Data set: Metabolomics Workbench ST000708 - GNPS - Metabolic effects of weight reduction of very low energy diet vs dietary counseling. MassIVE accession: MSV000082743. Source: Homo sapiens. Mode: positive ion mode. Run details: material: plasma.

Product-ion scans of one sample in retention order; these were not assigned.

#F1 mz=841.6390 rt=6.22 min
BEGIN PEAKS
758.569: 1000
184.073: 123
656.561: 104
841.640: 40
END PEAKS

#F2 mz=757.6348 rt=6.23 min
BEGIN PEAKS
184.073: 1000
756.131: 64
496.336: 41
END PEAKS

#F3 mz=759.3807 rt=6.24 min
BEGIN PEAKS
184.073: 1000
185.076: 412
757.153: 171
125.000: 90
END PEAKS

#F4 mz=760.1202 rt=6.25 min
BEGIN PEAKS
184.073: 1000
185.076: 292
186.078: 97
758.153: 52
END PEAKS

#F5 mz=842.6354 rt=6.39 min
BEGIN PEAKS
784.584: 1000
657.571: 207
184.073: 120
END PEAKS

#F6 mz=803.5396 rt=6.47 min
BEGIN PEAKS
745.586: 1000
744.588: 218
184.071: 148
413.265: 142
764.557: 109
773.545: 90
618.563: 86
765.548: 67
186.074: 47
504.331: 41
END PEAKS

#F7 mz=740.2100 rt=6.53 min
BEGIN PEAKS
599.501: 1000
184.072: 653
599.518: 433
625.489: 45
END PEAKS

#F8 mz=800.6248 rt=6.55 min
BEGIN PEAKS
742.574: 1000
800.623: 199
184.073: 144
END PEAKS

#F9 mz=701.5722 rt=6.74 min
BEGIN PEAKS
338.278: 1000
337.275: 914
364.262: 478
560.512: 454
365.265: 430
461.285: 70
683.520: 68
460.283: 48
266.284: 42
END PEAKS

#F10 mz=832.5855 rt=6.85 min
BEGIN PEAKS
832.579: 1000
773.507: 127
649.516: 102
774.607: 41
627.543: 17
772.508: 15
184.075: 12
787.595: 12
429.380: 9
773.576: 8
772.479: 8
787.626: 6
489.241: 5
END PEAKS

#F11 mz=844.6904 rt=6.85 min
BEGIN PEAKS
786.599: 1000
184.073: 108
END PEAKS

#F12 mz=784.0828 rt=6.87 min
BEGIN PEAKS
184.072: 1000
760.579: 137
726.541: 96
741.510: 77
781.485: 60
END PEAKS

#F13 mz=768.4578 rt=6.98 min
BEGIN PEAKS
627.534: 1000
341.306: 161
END PEAKS

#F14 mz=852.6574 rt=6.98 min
BEGIN PEAKS
794.603: 1000
628.537: 704
627.534: 406
184.073: 112
792.524: 67
653.546: 64
341.308: 54
END PEAKS

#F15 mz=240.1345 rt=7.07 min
BEGIN PEAKS
240.136: 1000
127.088: 618
85.042: 373
198.090: 110
149.023: 40
156.049: 32
84.082: 27
END PEAKS

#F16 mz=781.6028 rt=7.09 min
BEGIN PEAKS
492.347: 1000
722.545: 446
770.608: 432
579.537: 295
598.550: 243
646.448: 235
762.609: 154
733.505: 113
184.073: 98
724.498: 86
741.476: 80
654.279: 80
722.483: 63
493.332: 62
626.524: 60
762.579: 60
598.503: 47
779.104: 41
511.319: 40
END PEAKS

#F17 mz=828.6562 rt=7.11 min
BEGIN PEAKS
770.604: 1000
828.659: 173
184.073: 119
END PEAKS

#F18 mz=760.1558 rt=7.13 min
BEGIN PEAKS
184.073: 1000
605.539: 191
185.077: 99
125.003: 48
END PEAKS

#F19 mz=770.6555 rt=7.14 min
BEGIN PEAKS
184.074: 1000
629.551: 596
768.146: 96
502.330: 90
508.375: 47
125.000: 46
END PEAKS

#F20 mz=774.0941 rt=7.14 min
BEGIN PEAKS
184.074: 1000
762.601: 285
185.078: 231
763.607: 212
731.497: 194
186.081: 182
633.555: 146
770.597: 130
770.624: 104
629.562: 103
575.501: 101
726.512: 79
763.628: 71
774.103: 69
124.999: 50
508.371: 48
731.476: 48
END PEAKS

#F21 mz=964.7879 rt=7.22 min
BEGIN PEAKS
574.519: 1000
413.267: 190
END PEAKS

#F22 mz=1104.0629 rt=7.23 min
BEGIN PEAKS
534.517: 1000
1104.055: 528
552.542: 500
264.263: 134
516.505: 98
579.530: 86
752.575: 79
552.488: 67
END PEAKS

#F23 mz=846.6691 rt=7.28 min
BEGIN PEAKS
788.612: 1000
184.073: 127
END PEAKS

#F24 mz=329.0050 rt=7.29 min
BEGIN PEAKS
98.985: 1000
329.006: 642
174.993: 417
176.987: 392
252.997: 327
251.007: 165
250.992: 82
80.977: 70
END PEAKS

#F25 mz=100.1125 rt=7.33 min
BEGIN PEAKS
55.057: 1000
83.087: 859
100.114: 802
END PEAKS

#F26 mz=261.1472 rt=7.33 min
BEGIN PEAKS
98.976: 1000
160.038: 331
99.978: 326
160.001: 248
140.005: 193
141.005: 174
208.099: 141
201.055: 139
159.032: 124
141.041: 116
158.996: 100
187.087: 89
159.976: 41
END PEAKS

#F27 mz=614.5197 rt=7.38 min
BEGIN PEAKS
605.320: 1000
281.014: 986
309.052: 923
100.113: 855
579.389: 693
597.400: 497
252.982: 485
605.303: 417
563.368: 402
579.359: 396
563.338: 362
267.000: 332
279.117: 331
297.133: 292
597.372: 248
309.088: 238
271.213: 223
238.960: 209
335.186: 186
295.017: 175
267.111: 166
549.312: 79
END PEAKS

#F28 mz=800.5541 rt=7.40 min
BEGIN PEAKS
184.072: 1000
800.555: 467
185.075: 153
757.514: 62
END PEAKS

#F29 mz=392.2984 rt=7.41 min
BEGIN PEAKS
149.023: 1000
150.026: 543
167.033: 118
280.163: 77
168.037: 70
279.159: 46
END PEAKS

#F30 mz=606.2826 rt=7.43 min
BEGIN PEAKS
279.114: 1000
280.118: 902
336.180: 844
335.177: 627
272.208: 409
223.051: 401
550.254: 344
271.206: 319
494.192: 203
224.055: 187
215.142: 147
297.125: 146
216.146: 132
343.084: 127
298.127: 111
241.061: 109
344.089: 105
604.380: 82
244.178: 82
438.132: 77
493.187: 74
159.080: 69
END PEAKS

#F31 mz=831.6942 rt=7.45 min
BEGIN PEAKS
831.688: 1000
184.074: 211
773.641: 165
744.607: 70
773.600: 57
793.560: 36
690.629: 34
184.094: 30
445.334: 27
771.641: 27
744.575: 26
771.576: 18
266.184: 10
795.073: 9
793.536: 9
END PEAKS

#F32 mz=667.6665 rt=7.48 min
BEGIN PEAKS
550.542: 1000
102.130: 601
548.540: 366
549.555: 341
100.112: 340
568.566: 290
266.280: 177
264.265: 176
549.533: 124
312.299: 112
265.271: 65
101.116: 59
264.281: 56
252.275: 50
229.202: 48
311.294: 42
END PEAKS

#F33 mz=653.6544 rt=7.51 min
BEGIN PEAKS
653.657: 1000
88.113: 325
548.535: 159
548.564: 52
530.541: 29
566.561: 27
651.560: 24
264.265: 16
END PEAKS

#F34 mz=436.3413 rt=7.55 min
BEGIN PEAKS
391.289: 1000
436.345: 972
149.022: 897
167.033: 230
271.974: 189
279.162: 115
71.090: 87
419.311: 86
321.202: 82
261.137: 74
113.130: 73
57.068: 72
END PEAKS

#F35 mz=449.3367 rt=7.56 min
BEGIN PEAKS
449.337: 1000
59.063: 514
419.316: 40
END PEAKS

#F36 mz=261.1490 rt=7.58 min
BEGIN PEAKS
98.977: 1000
99.980: 449
159.034: 323
158.995: 303
141.008: 266
160.039: 243
160.001: 223
159.986: 162
201.057: 91
141.038: 76
54.989: 71
201.030: 68
END PEAKS

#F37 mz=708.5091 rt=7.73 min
BEGIN PEAKS
708.506: 1000
663.448: 282
607.377: 211
495.270: 139
551.333: 138
663.480: 123
88.111: 42
439.215: 29
607.435: 23
END PEAKS

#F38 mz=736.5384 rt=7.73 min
BEGIN PEAKS
663.453: 1000
736.549: 769
607.394: 342
551.326: 286
495.259: 151
701.580: 120
439.207: 49
74.098: 48
END PEAKS

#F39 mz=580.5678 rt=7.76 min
BEGIN PEAKS
562.556: 1000
264.266: 445
292.309: 83
544.539: 57
544.554: 57
532.575: 41
END PEAKS

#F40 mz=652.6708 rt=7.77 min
BEGIN PEAKS
652.672: 1000
88.114: 222
565.562: 208
END PEAKS

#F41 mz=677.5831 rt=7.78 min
BEGIN PEAKS
677.575: 1000
617.175: 371
579.526: 356
59.064: 281
579.550: 150
59.072: 87
617.193: 80
604.480: 53
END PEAKS

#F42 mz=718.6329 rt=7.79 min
BEGIN PEAKS
718.627: 1000
603.531: 292
100.112: 220
184.071: 62
319.190: 42
701.516: 41
320.194: 35
313.271: 32
658.476: 30
421.257: 28
611.238: 24
577.565: 23
657.508: 20
327.280: 18
327.293: 18
83.087: 15
88.116: 14
END PEAKS

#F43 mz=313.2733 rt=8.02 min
BEGIN PEAKS
313.273: 1000
149.023: 342
91.055: 247
205.086: 96
257.249: 25
57.072: 20
END PEAKS

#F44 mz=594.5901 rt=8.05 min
BEGIN PEAKS
337.273: 1000
576.574: 132
240.270: 84
236.238: 59
577.513: 51
END PEAKS

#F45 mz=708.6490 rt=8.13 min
BEGIN PEAKS
708.651: 1000
88.113: 586
607.402: 114
593.524: 102
603.583: 89
663.453: 79
559.378: 70
626.516: 65
519.357: 59
551.342: 52
648.453: 47
621.593: 44
706.206: 39
603.616: 36
602.582: 36
495.259: 33
89.117: 31
673.385: 29
356.326: 28
607.374: 27
593.574: 27
88.076: 24
END PEAKS

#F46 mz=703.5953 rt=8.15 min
BEGIN PEAKS
703.591: 1000
59.062: 231
602.582: 52
643.519: 36
END PEAKS

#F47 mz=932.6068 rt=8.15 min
BEGIN PEAKS
932.614: 1000
219.173: 542
820.473: 325
255.138: 225
311.190: 196
876.579: 180
820.508: 130
658.370: 130
199.074: 121
821.753: 116
255.160: 97
876.555: 90
871.620: 90
658.397: 78
815.703: 58
815.727: 58
708.363: 54
311.209: 54
876.519: 30
END PEAKS

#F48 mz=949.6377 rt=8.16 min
BEGIN PEAKS
949.643: 1000
932.619: 314
219.174: 295
876.561: 163
255.140: 140
820.477: 120
889.637: 111
876.531: 95
311.206: 79
889.596: 57
764.425: 55
837.681: 50
199.074: 34
838.680: 32
708.351: 21
367.262: 17
714.435: 16
658.378: 15
889.523: 15
163.112: 13
END PEAKS

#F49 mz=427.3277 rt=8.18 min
BEGIN PEAKS
427.325: 1000
162.949: 136
418.324: 125
295.203: 93
264.264: 63
222.022: 62
418.351: 47
315.256: 41
185.116: 40
344.981: 26
308.211: 24
102.131: 23
406.317: 19
295.230: 16
264.283: 15
95.088: 14
135.121: 11
118.920: 10
410.297: 9
END PEAKS

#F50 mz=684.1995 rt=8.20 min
BEGIN PEAKS
684.206: 1000
429.086: 241
341.020: 150
355.069: 119
400.993: 45
281.049: 40
221.088: 38
207.028: 22
266.999: 20
147.065: 17
489.049: 12
295.098: 11
400.981: 10
END PEAKS

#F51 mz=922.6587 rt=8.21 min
BEGIN PEAKS
922.656: 1000
837.683: 897
778.615: 168
778.581: 102
654.604: 60
862.577: 46
END PEAKS

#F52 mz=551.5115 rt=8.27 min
BEGIN PEAKS
551.505: 1000
478.424: 676
150.063: 296
477.482: 253
422.351: 198
421.374: 198
151.067: 198
108.053: 181
477.417: 141
462.780: 111
422.377: 106
168.075: 98
421.358: 93
169.075: 84
109.059: 81
107.051: 80
534.498: 74
149.058: 71
167.070: 67
164.117: 66
534.476: 60
420.348: 53
END PEAKS

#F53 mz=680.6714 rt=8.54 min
BEGIN PEAKS
663.451: 1000
575.501: 417
383.319: 282
551.330: 214
607.391: 209
407.313: 193
495.269: 130
439.202: 110
409.330: 92
407.331: 77
381.309: 52
547.464: 51
59.062: 49
END PEAKS

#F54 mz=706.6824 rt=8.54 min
BEGIN PEAKS
706.691: 1000
59.065: 108
629.532: 91
605.628: 64
647.527: 56
689.585: 34
629.569: 26
END PEAKS

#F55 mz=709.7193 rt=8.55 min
BEGIN PEAKS
709.715: 1000
619.521: 409
619.492: 346
88.112: 281
627.519: 153
604.588: 140
627.551: 106
650.134: 97
674.661: 82
649.484: 65
353.212: 48
622.616: 47
446.377: 27
59.062: 24
674.553: 16
END PEAKS

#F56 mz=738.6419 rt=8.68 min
BEGIN PEAKS
619.506: 1000
738.638: 900
703.578: 138
88.115: 112
580.539: 72
END PEAKS

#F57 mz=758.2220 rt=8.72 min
BEGIN PEAKS
758.220: 1000
281.050: 156
503.108: 116
429.088: 75
184.072: 72
341.018: 68
415.036: 46
355.072: 46
221.083: 32
147.065: 17
326.966: 13
207.033: 12
453.522: 10
741.202: 9
295.101: 7
267.000: 7
613.894: 7
END PEAKS

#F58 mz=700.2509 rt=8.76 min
BEGIN PEAKS
700.256: 1000
221.085: 285
371.120: 228
602.513: 216
683.231: 158
523.137: 138
297.105: 119
295.108: 116
640.181: 105
207.029: 89
223.077: 82
640.157: 70
370.121: 70
147.064: 62
638.134: 52
283.042: 52
369.120: 46
222.084: 46
683.607: 41
208.035: 37
369.128: 36
281.054: 35
END PEAKS

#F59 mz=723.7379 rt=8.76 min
BEGIN PEAKS
723.733: 1000
88.113: 236
706.514: 220
618.612: 137
608.575: 75
663.436: 53
663.461: 41
636.641: 40
618.578: 33
608.550: 29
608.604: 29
588.586: 29
264.267: 19
59.063: 16
650.557: 10
END PEAKS

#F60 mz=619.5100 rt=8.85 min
BEGIN PEAKS
619.508: 1000
563.447: 170
297.149: 129
507.379: 24
353.211: 22
241.084: 13
562.439: 13
299.165: 12
395.259: 12
413.344: 10
243.100: 8
414.342: 8
535.416: 7
END PEAKS
